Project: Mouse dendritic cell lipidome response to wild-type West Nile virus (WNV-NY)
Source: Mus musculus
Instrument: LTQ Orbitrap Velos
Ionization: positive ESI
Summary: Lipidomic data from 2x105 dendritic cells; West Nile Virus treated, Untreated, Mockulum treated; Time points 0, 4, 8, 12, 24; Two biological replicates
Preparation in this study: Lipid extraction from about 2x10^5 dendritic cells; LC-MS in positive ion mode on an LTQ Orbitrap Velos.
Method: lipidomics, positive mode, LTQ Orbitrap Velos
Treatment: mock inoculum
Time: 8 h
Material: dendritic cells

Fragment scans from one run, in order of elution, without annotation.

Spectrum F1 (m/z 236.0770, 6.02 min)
strong (>30%): 219.049
medium (5-30%): 124.088 218.155 194.026

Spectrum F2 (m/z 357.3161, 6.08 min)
strong (>30%): 245.081 287.010 330.922
medium (5-30%): 168.956 111.149 237.755 100.070 157.892

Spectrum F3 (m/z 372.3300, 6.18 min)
strong (>30%): 327.217 356.116 355.214 354.160
medium (5-30%): 309.193 260.223 129.001 259.304 282.148 329.182 284.194 323.339 336.400 357.151 298.315 337.244 247.192 352.344

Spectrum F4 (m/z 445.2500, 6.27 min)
strong (>30%): 429.129
medium (5-30%): 427.210 428.410 341.069
weak (<5%): 359.054

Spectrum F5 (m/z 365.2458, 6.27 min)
strong (>30%): 318.244
medium (5-30%): 334.238 234.149 220.133
weak (<5%): 179.130 264.159

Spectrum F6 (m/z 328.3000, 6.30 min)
strong (>30%): 98.985
medium (5-30%): 210.160 299.159 321.662 179.025 174.993 294.014 215.975 104.919 191.147 115.017

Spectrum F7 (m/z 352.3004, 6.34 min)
strong (>30%): 334.365 335.345 307.290 316.222
medium (5-30%): 320.271 311.249 101.085 317.303 217.056 294.289 309.154 308.189 139.084 324.138 275.091 293.306 222.223 124.001

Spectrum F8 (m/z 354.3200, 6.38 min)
strong (>30%): 103.077 285.013
medium (5-30%): 330.923 267.001
weak (<5%): 331.914 128.956 119.071

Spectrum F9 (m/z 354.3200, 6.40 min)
strong (>30%): 103.091 309.282 175.164 337.259 267.102
medium (5-30%): 285.030 325.008 291.158
weak (<5%): 299.179 310.289 245.776

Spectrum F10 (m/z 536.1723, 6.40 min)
strong (>30%): 299.065 415.041 149.046 281.054
medium (5-30%): 167.057 344.980 359.032 221.086 223.066 341.022 239.099 503.115

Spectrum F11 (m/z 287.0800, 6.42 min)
strong (>30%): 177.070 287.084
medium (5-30%): 244.266 224.968

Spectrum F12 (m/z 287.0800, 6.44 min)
strong (>30%): 177.032 269.164
medium (5-30%): 227.258 231.276 209.095 224.989
weak (<5%): 173.150 217.165 229.070

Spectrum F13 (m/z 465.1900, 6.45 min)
strong (>30%): 331.134 433.158 377.096
medium (5-30%): 387.197 117.011 181.028 321.033 175.017 369.187 275.072 447.172 147.022 231.082
weak (<5%): 409.116 229.005

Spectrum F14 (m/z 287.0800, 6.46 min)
strong (>30%): 177.004 269.170
medium (5-30%): 245.276 224.964 259.316 268.235 241.204 243.257 215.187 217.212 226.168 204.146 270.182
weak (<5%): 147.098 227.102 209.188 255.045 186.993

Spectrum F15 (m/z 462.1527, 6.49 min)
strong (>30%): 445.242 444.273
medium (5-30%): 433.213 417.374 430.240 419.260 402.255 390.060 453.786 420.487 404.248 453.145 227.250
weak (<5%): 332.408 427.302 169.119 337.184

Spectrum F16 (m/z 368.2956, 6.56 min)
strong (>30%): 351.185 327.085 350.180 310.137 323.226
medium (5-30%): 305.278 309.242 308.117 294.197 332.272 346.747 340.109 341.167 267.154 322.264 292.283 337.078 276.178

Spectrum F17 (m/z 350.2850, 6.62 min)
strong (>30%): 305.338 332.237 333.072 318.290 292.090 306.144
medium (5-30%): 341.685 272.733 322.174 244.261 287.300 304.201 195.174 209.238 319.104 192.094 175.085 308.210

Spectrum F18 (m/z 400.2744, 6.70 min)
strong (>30%): 300.192 323.167 382.311 299.252 368.297 355.302
medium (5-30%): 337.306 256.146 339.307 391.829 199.118 255.261 283.177 214.175 364.143 383.252 314.891 319.075

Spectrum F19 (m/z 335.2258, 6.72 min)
strong (>30%): 317.261 279.222 223.138 303.228 205.069
medium (5-30%): 277.173 148.961 265.168 326.817 318.073 304.211 271.286 261.167 275.162 165.184 191.145 257.226 325.860

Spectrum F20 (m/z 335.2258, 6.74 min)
strong (>30%): 317.250 279.087 223.042 275.122
medium (5-30%): 318.248 303.235 205.063 261.110 300.119 149.030 280.208 137.168 293.187 271.255 250.123 289.233 277.289 215.111

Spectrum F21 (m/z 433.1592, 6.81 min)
strong (>30%): 433.158
medium (5-30%): 245.000 377.095 98.985 147.118 321.032
weak (<5%): 117.011 210.952 279.117 223.054 208.955 215.145 189.166 147.022 388.200 161.134 163.017 332.137

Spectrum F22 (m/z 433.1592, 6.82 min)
strong (>30%): 377.120 321.071
medium (5-30%): 279.111 388.313 322.945 245.035 215.178 415.343 387.264 335.306
weak (<5%): 210.935 223.079

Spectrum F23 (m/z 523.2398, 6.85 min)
strong (>30%): 505.190 481.251
medium (5-30%): 506.146 480.250 465.200 514.759 478.585 494.251 504.471 482.832 501.238 514.049 406.959 495.219 201.112 511.981 369.336 506.973

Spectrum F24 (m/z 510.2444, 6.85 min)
strong (>30%): 433.159 465.185 387.197 331.134
medium (5-30%): 409.122 377.095 369.187

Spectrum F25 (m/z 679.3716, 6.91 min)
strong (>30%): 662.257 661.207
medium (5-30%): 619.145 576.125 635.129 655.250 643.470 568.380 662.945 638.987 280.178 633.279 311.265 351.431 546.351
weak (<5%): 594.001 355.350 616.136

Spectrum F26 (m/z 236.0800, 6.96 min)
strong (>30%): 219.050
medium (5-30%): 194.026 193.021 141.002

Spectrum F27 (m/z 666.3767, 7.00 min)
strong (>30%): 621.316 509.190
medium (5-30%): 565.254 335.180 279.118 453.127 433.155
weak (<5%): 271.210

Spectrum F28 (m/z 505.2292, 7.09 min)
strong (>30%): 487.375 488.403
medium (5-30%): 486.350 283.003 428.963 461.140 109.917 412.269 417.098 179.082 496.358 370.181 308.272 442.531 311.241 236.049 472.572 155.088

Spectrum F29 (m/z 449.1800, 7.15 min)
strong (>30%): 393.117 392.115
medium (5-30%): 389.117 337.053 417.112 361.122 362.130 336.051 330.103
weak (<5%): 261.019

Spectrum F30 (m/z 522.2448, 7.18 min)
strong (>30%): 451.169 480.196
medium (5-30%): 395.106 387.197 433.159
weak (<5%): 331.134

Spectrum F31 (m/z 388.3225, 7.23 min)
strong (>30%): 332.137
medium (5-30%): 261.224 371.236 331.136 279.235 278.252 95.087 133.087 243.214 175.017 233.230 298.718 250.073 345.221 202.193
weak (<5%): 98.018 172.819 311.205

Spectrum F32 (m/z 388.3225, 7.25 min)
strong (>30%): 343.226 278.240 296.258
medium (5-30%): 332.137 371.116 325.310
weak (<5%): 294.313

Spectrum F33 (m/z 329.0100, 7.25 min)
strong (>30%): 98.985
medium (5-30%): 174.994 176.991 268.267
weak (<5%): 187.114 253.000

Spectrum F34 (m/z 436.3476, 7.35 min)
strong (>30%): 98.985
medium (5-30%): 210.953 212.950 207.096 108.909 383.759
weak (<5%): 189.062

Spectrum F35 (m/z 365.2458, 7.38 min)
strong (>30%): 318.243 239.139
medium (5-30%): 334.239 365.244 250.144 165.114 221.128

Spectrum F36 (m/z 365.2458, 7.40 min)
strong (>30%): 334.273 318.239 239.119
medium (5-30%): 347.270
weak (<5%): 195.131

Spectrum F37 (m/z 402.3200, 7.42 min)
strong (>30%): 385.290 384.202 325.146 339.226 342.215 357.292
medium (5-30%): 371.144 367.249 295.158 372.861 355.188 143.102 302.129 277.174 283.259 312.111 311.365 321.291

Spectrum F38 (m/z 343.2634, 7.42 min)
strong (>30%): 313.009 325.043 143.012 177.123 291.203 191.807 203.155 105.092 281.308 91.009
medium (5-30%): 91.012

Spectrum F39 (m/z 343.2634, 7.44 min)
strong (>30%): 325.398 294.283 243.170 181.077 312.982
medium (5-30%): 311.175 298.209 245.154 307.210 315.323 240.188 199.113 194.121 269.227 299.306 292.694 145.182 271.127

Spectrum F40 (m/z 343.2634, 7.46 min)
strong (>30%): 325.258 243.135 294.185
medium (5-30%): 313.002 240.205 181.073 298.215 311.130 225.068 307.032 297.275 295.229 186.156 290.225 315.292 326.207 281.859 271.276

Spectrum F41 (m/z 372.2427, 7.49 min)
strong (>30%): 356.033 355.164 327.061 354.105
medium (5-30%): 309.291 336.366 260.158 356.720 323.167 129.002 296.090
weak (<5%): 327.873 311.070 344.241 289.182 269.907

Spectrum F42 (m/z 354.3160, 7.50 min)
strong (>30%): 103.077 285.013
medium (5-30%): 119.071
weak (<5%): 163.134 330.924

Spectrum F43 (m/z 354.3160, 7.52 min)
strong (>30%): 103.034 175.052 337.258 336.299
medium (5-30%): 267.000 309.201 322.157 319.149 325.130
weak (<5%): 310.005 334.919 237.097

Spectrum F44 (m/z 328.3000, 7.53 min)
strong (>30%): 98.985
medium (5-30%): 195.038 174.994 244.858

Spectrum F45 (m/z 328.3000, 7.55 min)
strong (>30%): 252.959 250.960 311.268
medium (5-30%): 252.013 283.253 175.021 319.193 310.135 269.179 176.950
weak (<5%): 296.273 245.248

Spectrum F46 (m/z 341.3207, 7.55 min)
strong (>30%): 341.320 324.989
medium (5-30%): 287.224 325.988 128.955 149.132 201.038 141.871 269.225 216.878 158.045

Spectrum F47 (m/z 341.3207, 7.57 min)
strong (>30%): 323.282 278.344
medium (5-30%): 269.184 309.290 281.298 324.229 239.109 296.266 267.166 285.103 253.279 211.002 229.113 305.955 305.158 310.374 297.115 325.124

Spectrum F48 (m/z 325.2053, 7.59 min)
strong (>30%): 293.198 307.297
medium (5-30%): 308.258 275.226 279.293 289.249 253.215 297.291

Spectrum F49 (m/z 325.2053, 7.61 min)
strong (>30%): 293.152 307.304
medium (5-30%): 308.285 279.327 289.258 265.144 275.119
weak (<5%): 297.156 269.215

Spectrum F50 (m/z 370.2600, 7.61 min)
strong (>30%): 195.038
medium (5-30%): 328.085 116.969 310.998 268.954 329.012
weak (<5%): 353.046

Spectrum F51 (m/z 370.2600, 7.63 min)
strong (>30%): 325.112 329.079 353.187 352.300
medium (5-30%): 195.103 310.040 328.079 307.279 293.224 281.112 354.109 355.128 285.271 334.217 295.105
weak (<5%): 326.876 298.163 237.140

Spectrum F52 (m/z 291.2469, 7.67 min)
strong (>30%): 273.266 221.153
medium (5-30%): 274.227 235.202 247.116 263.257 272.275 203.249 231.145 163.143 219.189 261.269 259.310 179.184
weak (<5%): 189.047 249.144 277.821 275.328

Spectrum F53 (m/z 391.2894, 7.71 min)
strong (>30%): 279.128 149.023 113.095
medium (5-30%): 261.086 167.022 71.072 335.086 373.251 374.193

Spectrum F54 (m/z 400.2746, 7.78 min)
strong (>30%): 323.219 368.263 300.243 382.204
medium (5-30%): 355.351 299.160 337.225 383.259 267.123 356.242 310.210 256.102 370.208 274.180 327.400
weak (<5%): 239.256 326.354

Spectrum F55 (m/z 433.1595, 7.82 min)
strong (>30%): 433.158
medium (5-30%): 245.000 98.985 377.095 147.118 321.032
weak (<5%): 223.054 279.117 210.952 208.955 215.146 189.165 163.017 151.017 161.134 226.989 159.082

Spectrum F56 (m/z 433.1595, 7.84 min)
strong (>30%): 377.208 320.970 279.118
medium (5-30%): 322.991 388.196 416.321 244.975 223.123 415.351 215.177 335.234 387.323 209.000

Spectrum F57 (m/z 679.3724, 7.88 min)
strong (>30%): 662.447
medium (5-30%): 661.065 643.469 670.429 634.916 594.207 599.358 488.426
weak (<5%): 673.225 322.116 635.935 191.108

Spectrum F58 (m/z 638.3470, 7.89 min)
strong (>30%): 582.252 526.188 393.091
medium (5-30%): 337.027 394.091 525.181 338.031 311.296 283.265 581.246 147.118 609.649 592.472 569.303 567.506 274.866 347.316 151.998

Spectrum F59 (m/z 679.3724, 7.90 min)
strong (>30%): 662.473
medium (5-30%): 661.459 635.190 634.576 147.147 537.463 633.339 412.062 397.322 669.957
weak (<5%): 555.592 280.301 235.163

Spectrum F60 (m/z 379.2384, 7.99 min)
strong (>30%): 344.314 306.083 362.192 219.161 361.224
medium (5-30%): 163.138 343.412 286.165 241.075 334.733 221.227 360.216 299.179 351.182
weak (<5%): 347.230 225.220 149.128 301.340
